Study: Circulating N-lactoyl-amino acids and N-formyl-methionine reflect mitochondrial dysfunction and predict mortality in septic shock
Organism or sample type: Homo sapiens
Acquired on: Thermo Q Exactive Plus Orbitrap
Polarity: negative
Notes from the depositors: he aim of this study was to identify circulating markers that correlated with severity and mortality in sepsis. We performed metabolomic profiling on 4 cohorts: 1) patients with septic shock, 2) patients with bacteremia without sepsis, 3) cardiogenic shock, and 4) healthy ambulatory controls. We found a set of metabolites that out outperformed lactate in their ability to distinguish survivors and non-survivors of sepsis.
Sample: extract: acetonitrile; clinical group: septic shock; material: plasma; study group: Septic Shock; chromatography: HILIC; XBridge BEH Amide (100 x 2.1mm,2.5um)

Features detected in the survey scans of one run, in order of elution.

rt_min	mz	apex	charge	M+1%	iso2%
1.61	233.067	3.1e5	-	-	-
1.61	201.150	3.1e5	-	-	-
1.61	453.080	3.1e5	-	-	-
1.61	183.103	3.0e5	-	-	-
1.61	280.623	3.0e5	-	-	-
1.61	411.203	2.9e5	-	-	-
1.61	537.416	2.7e5	-	-	-
1.61	360.103	2.7e5	-	-	-
1.61	293.034	2.7e5	-	-	-
1.61	257.047	2.6e5	-	-	-
1.61	389.182	2.6e5	-	-	-
1.61	154.051	2.6e5	-	-	-
1.61	467.095	2.5e5	-	-	-
1.61	254.073	2.3e5	-	-	-
1.61	689.252	2.3e5	-	-	-
1.61	163.077	2.2e5	-	-	-
1.61	170.074	2.2e5	-	-	-
1.61	315.254	2.1e5	-	-	-
1.61	121.102	2.0e5	-	-	-
1.61	637.396	1.8e5	-	-	-
1.61	457.154	1.8e5	-	-	-
1.61	457.126	1.7e5	-	-	-
1.61	175.025	1.7e5	-	-	-
1.61	150.056	1.6e5	-	-	-
1.61	256.083	1.5e5	-	-	-
1.61	335.187	1.5e5	-	-	-
1.61	290.034	1.3e5	-	-	-
1.61	497.069	1.3e5	-	-	-
1.61	199.098	1.3e5	-	-	-
1.61	199.134	1.3e5	-	-	-
1.61	541.128	1.3e5	-	-	-
1.61	197.093	1.3e5	-	-	-
1.61	193.062	1.3e5	-	-	-
1.61	253.065	8.4e4	-	-	-
1.61	112.052	5.7e4	-	-	-
1.61	201.113	5.3e4	-	-	-
1.63	247.083	9.9e5	2	21	-
1.63	262.070	8.4e5	2	25	-
1.63	759.566	8.0e5	1	41	-
1.63	761.581	6.6e5	1	43	-
1.63	428.230	6.1e5	-	-	-
1.63	202.051	5.6e5	-	-	-
1.63	183.049	5.5e5	-	-	-
1.63	208.976	4.8e5	-	-	-
1.63	131.060	4.7e5	-	-	-
1.63	138.056	4.1e5	-	-	-
1.63	149.024	3.7e5	-	-	-
1.63	224.971	3.1e5	-	-	-
1.63	406.224	2.7e5	-	-	-
1.63	249.008	2.6e5	-	-	-
1.63	417.168	2.6e5	-	-	-
1.63	85.030	2.6e5	-	-	-
1.63	379.213	2.6e5	-	-	-
1.63	188.952	2.4e5	-	-	-
1.63	733.550	2.3e5	1	46	-
1.63	173.118	2.0e5	-	-	-
1.63	363.218	1.9e5	-	-	-
1.63	413.182	1.8e5	-	-	-
1.63	209.118	1.8e5	-	-	-
1.63	164.039	1.7e5	-	-	-
1.63	255.081	1.7e5	-	-	-
1.63	211.109	1.7e5	-	-	-
1.63	234.077	1.4e5	-	-	-
1.63	156.013	1.3e5	-	-	-
1.63	496.274	1.2e5	-	-	-
1.63	169.062	1.2e5	-	-	-
1.63	131.062	1.2e5	-	-	-
1.63	439.374	1.1e5	-	-	-
1.63	222.114	1.0e5	-	-	-
1.63	108.046	8.5e4	-	-	-
1.63	189.056	7.7e4	-	-	-
1.65	141.092	8.2e5	1	9	-
1.65	358.076	6.3e5	1	22	-
1.65	424.198	5.1e5	1	42	-
1.65	493.281	2.7e5	-	-	-
1.65	239.049	1.9e5	-	-	-
1.65	565.363	1.8e5	-	-	-
1.65	263.129	1.6e5	-	-	-
1.65	282.992	1.3e5	-	-	-
1.65	157.051	1.2e5	-	-	-
1.65	297.125	9.6e4	-	-	-
1.65	200.093	8.9e4	-	-	-
1.65	178.051	6.9e4	-	-	-
1.67	602.347	5.5e5	1	41	-
1.67	129.092	4.4e5	-	-	-
1.67	561.331	2.9e5	1	25	-
1.67	563.347	2.7e5	-	-	-
1.67	177.041	2.0e5	-	-	-
1.67	600.286	1.4e5	-	-	-
1.67	299.639	1.3e5	-	-	-
1.67	604.362	1.1e5	-	-	-
1.67	624.388	9.8e4	-	-	-
1.67	129.105	9.2e4	-	-	-
1.67	329.650	8.4e4	-	-	-
1.67	568.363	7.6e4	-	-	-
1.67	653.391	7.0e4	-	-	-
1.67	389.270	6.8e4	-	-	-
1.69	537.331	8.9e5	1	27	-
1.69	500.279	7.5e5	1	24	-
1.69	557.321	6.1e5	1	28	-
